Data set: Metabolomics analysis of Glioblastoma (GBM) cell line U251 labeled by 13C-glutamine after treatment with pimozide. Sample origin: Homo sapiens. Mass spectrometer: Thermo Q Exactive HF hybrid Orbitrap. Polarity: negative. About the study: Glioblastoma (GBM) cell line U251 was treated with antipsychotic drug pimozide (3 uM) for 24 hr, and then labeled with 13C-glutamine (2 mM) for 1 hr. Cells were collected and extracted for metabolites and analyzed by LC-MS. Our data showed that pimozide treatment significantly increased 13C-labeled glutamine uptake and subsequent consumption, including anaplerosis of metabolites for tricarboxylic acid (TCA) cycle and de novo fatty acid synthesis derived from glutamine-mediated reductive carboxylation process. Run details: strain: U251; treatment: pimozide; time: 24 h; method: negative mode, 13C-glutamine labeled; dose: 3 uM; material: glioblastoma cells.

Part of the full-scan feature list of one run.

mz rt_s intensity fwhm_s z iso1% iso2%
241.999 79 3.9e5 4 - - -
280.020 79 2.8e5 3 - - -
167.989 79 2.7e5 2 - - -
299.098 79 2.4e5 1 - - -
200.000 79 2.1e5 1 - - -
294.850 79 2.0e5 2 - - -
213.079 79 1.8e5 2 - - -
261.026 79 3.9e5 4 - - -
297.960 79 3.1e5 2 - - -
173.039 79 2.5e5 1 - - -
257.885 80 1.8e5 1 - - -
299.957 80 2.5e5 2 - - -
292.854 80 1.9e5 1 - - -
190.928 80 3.9e5 4 - - -
172.868 80 2.9e5 4 - - -
170.902 80 2.6e5 3 - - -
181.072 80 2.4e5 1 - - -
89.024 80 5.1e5 10 - - -
233.000 80 3.2e5 3 - - -
176.009 80 2.7e5 4 - - -
250.860 80 2.6e5 3 - - -
248.973 80 1.9e5 2 - - -
180.900 80 4.0e5 4 - - -
127.870 80 3.2e5 3 - - -
271.021 80 3.2e5 4 - - -
216.881 80 2.1e5 2 - - -
307.950 80 1.8e5 1 - - -
275.053 80 4.8e5 4 - - -
288.961 80 3.8e5 2 - - -
332.798 80 3.2e5 2 - - -
330.753 80 3.2e5 3 - - -
203.799 80 3.1e5 3 - - -
274.839 80 2.7e5 2 - - -
162.912 80 2.1e5 2 - - -
444.673 80 1.8e5 2 - - -
329.987 80 1.8e5 2 - - -
326.759 81 7.9e5 2 - - -
189.971 81 4.5e5 3 - - -
282.777 81 4.3e5 3 - - -
248.863 81 2.9e5 3 - - -
